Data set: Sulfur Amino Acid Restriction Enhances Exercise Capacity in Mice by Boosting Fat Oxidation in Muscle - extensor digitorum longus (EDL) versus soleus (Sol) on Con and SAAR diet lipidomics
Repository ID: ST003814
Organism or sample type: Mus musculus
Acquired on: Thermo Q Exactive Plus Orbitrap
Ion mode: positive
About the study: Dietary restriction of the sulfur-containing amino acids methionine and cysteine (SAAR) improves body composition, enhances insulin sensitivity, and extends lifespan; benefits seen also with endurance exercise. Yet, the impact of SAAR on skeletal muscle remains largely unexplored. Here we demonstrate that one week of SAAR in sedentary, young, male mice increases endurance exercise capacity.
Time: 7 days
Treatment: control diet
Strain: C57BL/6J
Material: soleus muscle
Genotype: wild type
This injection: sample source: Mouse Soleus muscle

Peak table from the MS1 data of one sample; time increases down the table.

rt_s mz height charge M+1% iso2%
1030 671.558 3.7e5 - - -
1030 445.367 3.4e5 - - -
1031 962.765 1.4e6 1 76 -
1031 846.694 1.1e6 1 61 -
1031 655.483 8.5e5 1 51 -
1031 672.593 4.4e5 - - -
1033 896.754 2.5e6 1 65 18
1033 600.477 8.4e5 1 46 -
1033 586.461 8.1e5 1 45 -
1033 631.564 6.0e5 1 42 -
1033 835.505 4.9e5 - - -
1033 658.610 4.8e5 - - -
1033 756.425 4.7e5 - - -
1033 547.345 3.9e5 - - -
1034 723.732 7.7e5 1 52 -
1034 758.382 5.6e5 - - -
1034 737.749 4.1e5 - - -
1035 864.728 5.4e5 1 65 -
1037 818.685 7.3e5 1 55 -
1037 662.645 5.3e5 - - -
1037 913.749 5.2e5 1 63 -
1038 642.566 1.7e6 1 41 -
1038 907.699 1.3e6 1 57 21
1038 680.015 6.5e5 - - -
1038 701.511 5.6e5 - - -
1038 818.831 5.2e5 1 58 -
1038 911.733 4.8e5 - - -
1038 623.680 4.5e5 - - -
1038 950.744 3.7e5 - - -
1040 407.315 3.3e6 1 28 -
1040 575.503 2.8e6 1 37 -
1040 837.615 2.6e6 1 42 14
1040 383.315 2.2e6 1 24 -
1040 721.608 2.1e6 1 42 -
1040 752.639 1.7e6 1 46 -
1040 745.608 1.7e6 1 43 -
1040 536.576 1.6e6 1 49 -
1040 722.628 1.3e6 1 52 -
1040 681.151 8.5e5 1 47 -
1040 754.597 8.5e5 1 55 -
